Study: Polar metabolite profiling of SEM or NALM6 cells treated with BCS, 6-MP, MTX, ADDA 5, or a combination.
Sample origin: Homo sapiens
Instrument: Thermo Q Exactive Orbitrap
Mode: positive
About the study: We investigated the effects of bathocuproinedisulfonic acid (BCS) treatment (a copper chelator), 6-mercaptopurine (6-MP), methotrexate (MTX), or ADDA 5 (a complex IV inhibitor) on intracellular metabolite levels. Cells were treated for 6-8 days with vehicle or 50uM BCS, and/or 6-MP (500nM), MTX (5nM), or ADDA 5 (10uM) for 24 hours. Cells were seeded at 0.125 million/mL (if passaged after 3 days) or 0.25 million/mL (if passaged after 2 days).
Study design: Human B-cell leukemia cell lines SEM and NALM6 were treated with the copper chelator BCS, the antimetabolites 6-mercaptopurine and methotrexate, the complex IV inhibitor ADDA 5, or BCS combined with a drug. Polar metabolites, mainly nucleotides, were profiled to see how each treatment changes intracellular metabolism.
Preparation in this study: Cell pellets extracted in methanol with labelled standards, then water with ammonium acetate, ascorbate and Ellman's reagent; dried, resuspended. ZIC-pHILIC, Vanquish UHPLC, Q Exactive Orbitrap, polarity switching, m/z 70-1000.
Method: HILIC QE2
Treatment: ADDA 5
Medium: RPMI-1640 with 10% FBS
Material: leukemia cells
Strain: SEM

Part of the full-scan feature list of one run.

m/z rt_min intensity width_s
344.117 5.26 8.7e4 14
83.060 5.29 8.2e5 341
413.951 5.31 2.0e5 29
414.222 5.31 1.8e5 25
161.096 5.31 9.9e4 19
200.176 5.34 2.3e5 19
117.102 5.34 9.6e4 46
172.133 5.34 8.9e4 30
89.997 5.36 1.1e6 67
113.071 5.36 3.8e5 6
90.108 5.36 3.5e5 69
89.995 5.36 3.4e5 67
103.500 5.36 3.1e5 93
156.077 5.36 1.1e5 16
355.113 5.36 1.0e5 26
175.071 5.36 9.9e4 41
168.113 5.36 9.7e4 13
90.218 5.38 1.3e5 43
104.070 5.41 8.7e5 12
329.004 5.41 9.4e4 29
535.091 5.43 1.8e5 12
157.133 5.43 8.6e4 20
130.159 5.46 7.3e5 17
188.055 5.46 6.0e5 20
134.106 5.46 1.2e5 17
89.997 5.48 1.1e6 9
104.071 5.48 6.7e5 90
396.979 5.48 4.4e5 65
528.074 5.48 3.9e5 20
413.782 5.48 2.4e5 32
810.038 5.48 2.0e5 39
810.054 5.48 1.9e5 49
255.043 5.51 7.1e5 4
350.985 5.51 1.7e5 90
132.107 5.51 1.0e5 14
89.995 5.53 3.7e5 7
211.071 5.53 3.6e5 38
138.122 5.53 1.6e5 22
128.045 5.53 9.2e4 20
413.968 5.55 6.7e5 90
